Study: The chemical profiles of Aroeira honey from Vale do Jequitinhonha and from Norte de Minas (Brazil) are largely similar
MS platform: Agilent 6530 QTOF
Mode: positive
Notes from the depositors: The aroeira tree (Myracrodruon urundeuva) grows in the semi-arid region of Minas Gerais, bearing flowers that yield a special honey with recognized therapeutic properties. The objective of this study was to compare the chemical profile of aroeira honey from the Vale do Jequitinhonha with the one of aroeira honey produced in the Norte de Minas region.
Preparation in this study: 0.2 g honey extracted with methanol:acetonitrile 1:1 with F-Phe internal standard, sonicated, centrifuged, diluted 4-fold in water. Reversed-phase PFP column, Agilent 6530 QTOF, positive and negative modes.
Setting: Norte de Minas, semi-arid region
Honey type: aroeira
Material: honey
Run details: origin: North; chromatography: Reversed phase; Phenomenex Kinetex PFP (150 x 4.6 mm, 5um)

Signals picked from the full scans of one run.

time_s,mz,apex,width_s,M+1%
239,303.070,1.4e3,16,-
239,114.948,1.3e3,16,-
239,138.055,1.2e3,15,-
239,157.008,1.2e3,14,-
240,315.159,2.0e3,7,-
240,240.945,2.0e3,4,-
240,325.273,1.1e3,6,-
240,137.046,3.2e3,9,-
240,167.033,1.8e3,15,-
241,166.960,1.8e3,34,-
242,102.128,1.5e3,25,-
242,244.942,1.4e3,11,-
242,111.044,1.3e3,12,-
244,110.010,1.6e3,13,-
244,254.995,1.1e3,15,-
244,407.116,1.1e3,14,-
245,109.944,1.5e3,5,-
245,122.097,2.0e3,5,-
245,128.071,1.8e3,10,-
245,105.033,1.4e3,3,-
245,104.009,1.2e3,4,-
246,100.957,1.8e3,37,-
246,301.193,1.3e3,5,-
246,174.991,1.2e3,12,-
248,120.954,2.3e3,96,-
248,216.123,1.3e3,29,-
248,146.081,1.1e3,8,-
248,198.933,1.1e3,7,-
249,113.035,2.5e3,9,-
249,113.060,1.0e3,11,-
250,316.996,1.3e3,17,-
250,122.056,1.1e3,4,-
250,100.959,1.5e3,6,-
250,276.143,1.4e3,10,-
250,141.002,1.2e3,13,-
250,219.047,1.0e3,4,-
251,241.944,2.1e3,29,-
251,337.047,1.0e3,10,-
251,113.964,2.4e3,24,-
252,126.949,1.6e3,15,-
252,353.304,1.1e3,13,-
253,156.981,3.6e3,9,-
253,273.095,2.7e3,9,-
253,254.957,1.3e3,7,-
253,142.994,1.0e3,11,-
254,109.944,1.7e3,4,-
254,315.153,1.5e3,5,-
254,138.965,3.3e3,49,-
255,122.097,2.8e3,4,-
255,245.078,1.2e3,7,-
256,297.241,1.8e3,11,-
256,315.158,1.6e3,9,-
256,301.193,1.5e3,3,-
256,174.992,1.1e3,15,-
256,142.906,1.1e3,43,-
256,114.947,1.0e3,5,-
257,111.046,1.1e3,14,-
257,135.080,1.1e3,9,-
258,419.316,1.2e3,13,36
258,122.055,1.1e3,7,-
259,137.065,1.9e3,8,-
259,943.989,1.1e3,8,-
260,236.152,1.3e3,11,-
261,241.947,1.6e3,5,-
262,350.086,1.1e3,10,-
263,441.804,1.1e3,46,-
264,133.928,2.3e3,9,-
264,234.149,1.0e3,7,-
264,398.204,1.0e3,9,-
264,167.036,1.5e3,21,-
265,134.942,1.1e3,19,-
265,125.928,1.6e3,4,-
265,132.102,1.5e3,13,-
265,297.241,1.5e3,8,-
265,382.148,1.0e3,19,-
266,122.097,2.6e3,3,-
266,109.944,2.2e3,3,-
266,273.095,2.1e3,11,-
266,241.945,1.9e3,15,-
267,219.048,1.4e3,29,-
267,116.933,1.3e3,4,-
267,271.262,1.1e3,12,-
267,179.070,1.1e3,12,-
268,124.039,1.1e3,6,-
269,152.981,1.5e3,16,-
269,126.949,1.1e3,9,-
269,102.997,1.0e3,4,-
270,140.985,1.1e3,7,-
270,141.003,1.0e3,14,-
270,160.133,1.3e3,5,-
271,230.141,1.1e3,4,-
272,141.958,1.3e3,12,-
272,236.148,1.1e3,14,-
273,126.968,1.1e3,17,-
273,125.928,1.8e3,3,-
274,122.097,3.6e3,2,-
274,122.966,2.2e3,8,-
274,297.239,2.1e3,8,-
274,109.944,1.6e3,4,-
274,579.292,1.4e3,4,-
274,124.039,1.3e3,3,-
274,121.029,3.4e3,5,-
274,329.173,2.1e3,6,-
274,315.156,1.6e3,7,-
274,273.184,1.5e3,5,-
274,105.034,1.2e3,16,-
274,109.101,1.0e3,14,-
275,255.269,1.1e3,13,-
275,279.160,2.2e3,29,25
275,193.931,1.2e3,9,-
276,419.317,1.4e3,14,-
276,144.104,1.2e3,7,-
276,135.081,1.2e3,6,-
276,943.993,1.1e3,11,-
276,271.266,1.1e3,6,-
276,111.045,1.2e3,20,-
277,234.150,1.4e3,8,-
277,127.073,1.1e3,21,-
277,198.931,1.1e3,24,-
279,232.133,2.8e3,92,-
279,122.055,1.3e3,20,-
279,250.086,1.1e3,20,-
279,194.119,1.0e3,8,-
280,160.133,1.7e3,10,-
280,126.950,1.0e3,5,-
280,160.135,1.6e3,6,-
280,129.055,1.1e3,20,-
281,140.988,1.1e3,4,-
281,371.318,1.1e3,5,-
281,179.069,1.1e3,4,-
282,152.903,2.1e3,41,-
282,170.996,1.5e3,25,-
283,140.957,1.9e3,64,-
283,230.145,1.6e3,7,-
283,300.144,1.2e3,10,-
284,110.071,1.4e3,21,-
284,328.130,2.3e3,20,-
284,250.085,1.1e3,4,-
285,248.151,1.7e3,16,-
285,282.137,1.5e3,5,-
286,230.140,2.7e3,16,-
286,115.039,1.5e3,5,-
286,275.111,1.1e3,7,-
286,280.119,2.1e3,29,-
286,134.894,1.9e3,23,-
287,161.061,2.6e3,26,-
287,122.967,1.9e3,6,-
287,179.072,1.1e3,20,-
287,125.929,1.1e3,3,-
287,105.034,1.0e3,4,-
287,156.922,1.0e3,3,-
287,254.996,1.0e3,34,-
287,122.097,3.1e3,3,-
287,273.185,1.8e3,3,-
287,109.944,1.8e3,3,-
287,301.196,1.6e3,6,-
287,107.070,1.2e3,3,-
287,303.147,1.1e3,6,-
287,174.991,1.0e3,21,-
288,393.298,2.7e3,71,-
288,149.062,2.0e3,12,-
288,121.100,1.1e3,9,-
288,127.073,1.1e3,25,-
289,237.088,4.0e3,7,-
289,391.285,3.3e3,136,-
289,353.304,1.2e3,32,-
290,298.128,1.8e3,8,-
290,148.042,1.6e3,7,-
290,120.907,1.0e3,10,-
291,366.117,2.3e3,23,34
291,300.144,1.5e3,25,-
292,345.138,3.8e3,26,-
292,142.123,2.2e3,5,-
292,392.288,1.3e3,9,-
292,179.069,1.0e3,4,-
293,230.144,2.0e3,4,-
293,100.933,2.1e3,19,-
293,128.050,1.2e3,9,-
293,134.942,1.1e3,20,-
293,126.952,1.0e3,9,-
294,132.102,2.3e3,9,-
294,207.031,1.0e3,8,-
294,141.004,1.2e3,19,-
294,204.058,1.1e3,5,-
295,308.113,3.4e3,28,-
295,365.107,1.8e3,23,-
296,236.151,1.2e3,14,-
296,128.071,3.4e3,11,-
297,107.050,2.7e3,9,-
297,309.122,1.2e3,9,-
298,109.066,2.4e3,9,-
298,255.269,1.3e3,5,-
298,303.147,1.0e3,11,-
298,122.097,2.5e3,5,-
298,118.066,2.3e3,9,-
298,109.945,2.0e3,6,-
298,315.157,1.8e3,7,-
298,325.272,1.2e3,9,-
299,297.241,1.7e3,7,-
299,216.124,1.2e3,27,-
299,122.068,1.2e3,8,-
299,353.304,1.2e3,18,-
299,110.067,1.2e3,4,-
299,183.085,1.1e3,6,-
299,108.079,1.0e3,5,-
300,137.060,3.8e3,8,-
300,103.055,2.5e3,6,-
300,166.959,1.5e3,14,-
300,437.168,1.4e3,7,-
300,204.061,1.2e3,6,-
300,329.085,3.3e3,9,19
300,220.029,1.9e3,7,-
300,122.025,1.9e3,8,-
300,265.023,1.7e3,23,-
301,282.134,2.2e3,31,-
301,119.088,1.0e3,6,-
302,108.082,1.2e3,9,-
303,393.298,2.2e3,30,-
303,219.047,1.3e3,3,-
303,174.125,1.0e3,5,-
305,329.176,1.6e3,5,26
305,141.959,1.6e3,6,-
305,120.908,1.1e3,20,-
305,180.976,1.0e3,15,-
305,230.140,2.1e3,11,-
305,143.034,1.6e3,14,-
305,193.931,1.2e3,18,-
306,273.095,2.7e3,11,-
306,111.044,1.3e3,7,-
306,125.024,1.0e3,10,-
307,166.959,1.6e3,9,-
307,441.802,1.3e3,55,31
307,118.920,4.3e3,190,-
307,128.951,3.7e3,195,-
307,265.023,1.7e3,16,-
309,170.997,1.4e3,24,-
309,126.968,1.4e3,24,-
309,382.148,1.1e3,13,-
310,140.960,1.2e3,4,-
311,124.964,1.1e3,9,-
311,254.997,1.2e3,8,-
312,110.071,1.5e3,33,-
312,126.948,1.2e3,9,-
312,258.135,2.5e3,18,-
312,166.962,1.4e3,5,-
313,232.135,2.4e3,7,-
313,125.025,1.5e3,2,-
313,189.067,1.3e3,6,-
313,506.188,2.0e3,12,-
314,141.004,1.1e3,11,-
314,122.967,2.1e3,8,-
315,122.097,4.1e3,3,-
315,121.030,3.1e3,9,-
315,109.944,2.7e3,3,-
315,297.242,2.5e3,4,31
315,329.172,1.8e3,9,-
315,124.040,1.3e3,3,-
315,105.033,1.2e3,5,-
315,325.271,1.1e3,10,-
315,161.062,2.3e3,28,-
315,279.161,1.9e3,6,25
315,315.159,1.3e3,7,-
315,133.065,1.1e3,6,-
316,296.113,1.8e3,7,-
316,273.186,1.6e3,4,-
316,353.303,1.3e3,25,-
316,194.120,1.1e3,8,-
316,193.929,1.1e3,13,-
317,116.931,1.6e3,31,-
317,143.033,1.2e3,11,-
317,230.138,1.2e3,3,-
317,219.049,1.1e3,4,-
317,150.092,1.6e3,8,-
317,114.949,1.1e3,20,-
317,314.123,1.1e3,7,-
318,127.039,2.4e3,29,-
318,175.086,1.5e3,5,-
319,158.061,1.3e3,9,-
320,130.066,1.9e3,6,-
320,141.957,1.7e3,4,-
320,236.149,1.2e3,18,-
320,132.045,1.0e3,7,-
320,204.059,1.1e3,8,-
320,129.102,1.0e3,13,-
320,134.942,1.0e3,15,-
321,131.930,4.4e3,192,-
321,230.160,1.0e3,5,-
321,241.155,4.2e3,20,-
322,100.957,2.3e3,10,-
322,112.956,1.5e3,29,-
323,181.097,1.7e3,8,-
323,316.994,1.2e3,8,-
323,111.043,1.1e3,7,-
323,284.146,1.1e3,3,-
324,456.209,1.4e3,6,-
324,234.155,1.5e3,5,-
325,122.967,1.6e3,18,-
325,365.108,1.3e3,14,-
325,237.088,3.6e3,6,-
325,178.098,2.1e3,5,-
325,142.124,1.4e3,4,-
325,214.142,1.2e3,12,-
325,141.002,1.1e3,5,-
326,230.154,1.1e3,5,-
326,148.039,1.0e3,3,-
326,158.998,1.0e3,7,-
326,128.050,1.7e3,6,-
326,479.395,1.1e3,5,-
327,122.097,3.5e3,4,-
327,182.997,1.9e3,6,-
327,109.944,1.7e3,4,-
327,254.995,1.1e3,14,-
327,279.163,1.0e3,3,-
327,308.114,1.5e3,19,-
327,149.061,1.4e3,10,-
327,329.170,1.3e3,6,-
327,315.157,1.2e3,4,-
328,140.986,1.2e3,8,-
328,166.961,1.2e3,9,-
328,297.239,1.1e3,4,-
328,478.388,2.3e3,7,-
330,384.147,1.4e3,4,-
330,126.968,1.2e3,14,-
330,299.114,1.1e3,4,-
330,124.040,1.2e3,29,-
331,279.161,1.4e3,3,-
332,166.959,1.3e3,25,-
332,126.950,1.1e3,15,-
333,137.046,4.8e3,7,-
333,394.208,1.2e3,9,-
333,125.024,1.0e3,16,-
334,234.156,1.7e3,8,-
334,175.919,1.2e3,9,-
334,185.043,1.2e3,4,-
334,265.023,1.6e3,61,-
334,320.123,1.6e3,7,-
334,138.054,1.2e3,4,-
335,170.996,1.3e3,29,-
335,102.128,2.3e3,24,-
335,158.999,1.6e3,4,-
336,162.103,4.5e3,5,-
336,134.940,1.2e3,4,-
336,160.087,1.1e3,3,-
337,152.903,1.7e3,14,-
337,170.081,1.3e3,4,-
337,114.949,1.2e3,11,-
337,329.172,2.1e3,6,-
337,279.159,1.7e3,11,-
337,103.055,1.7e3,4,-
337,109.102,1.6e3,3,-
337,273.185,1.2e3,6,-
338,121.030,3.2e3,7,-
338,315.157,1.9e3,5,-
338,255.266,1.1e3,3,-
338,216.124,1.0e3,7,-
338,154.977,1.1e3,11,-
338,141.005,1.1e3,10,-
338,943.993,1.0e3,8,-
338,180.103,1.0e3,6,-
339,110.071,1.9e3,5,-
339,152.981,1.9e3,17,-
340,234.154,1.5e3,4,-
340,118.066,1.1e3,7,-
340,126.947,1.2e3,8,-
341,320.114,1.7e3,7,-
341,229.059,1.6e3,5,-
342,378.175,1.2e3,4,-
342,207.031,1.1e3,5,-
342,127.075,1.1e3,4,-
343,231.077,2.2e3,6,-
343,130.065,1.7e3,5,-
343,174.991,1.1e3,17,-
343,114.950,1.0e3,8,-
345,458.420,1.6e3,6,-
345,152.057,1.4e3,6,-
345,383.146,3.2e3,5,40
345,122.097,3.0e3,4,-
345,109.943,1.6e3,3,-
345,135.044,1.4e3,18,-
345,367.267,1.2e3,3,-
345,270.135,1.1e3,6,-
346,255.267,1.1e3,5,-
346,107.069,1.0e3,3,-
346,366.263,2.5e3,6,-
346,506.421,1.4e3,6,-
347,272.145,1.4e3,11,-
347,391.282,1.9e3,5,-
348,234.159,3.3e3,25,-
349,254.140,1.4e3,4,-
349,216.980,1.2e3,18,-
349,134.943,1.1e3,7,-
350,299.114,1.3e3,5,-
350,120.909,1.1e3,3,-
350,143.033,1.1e3,11,-
350,290.116,1.0e3,5,-
350,156.924,1.0e3,18,-
351,381.145,2.9e3,100,32
351,126.967,1.2e3,19,-
352,322.131,1.8e3,7,-
354,122.097,4.5e3,3,-
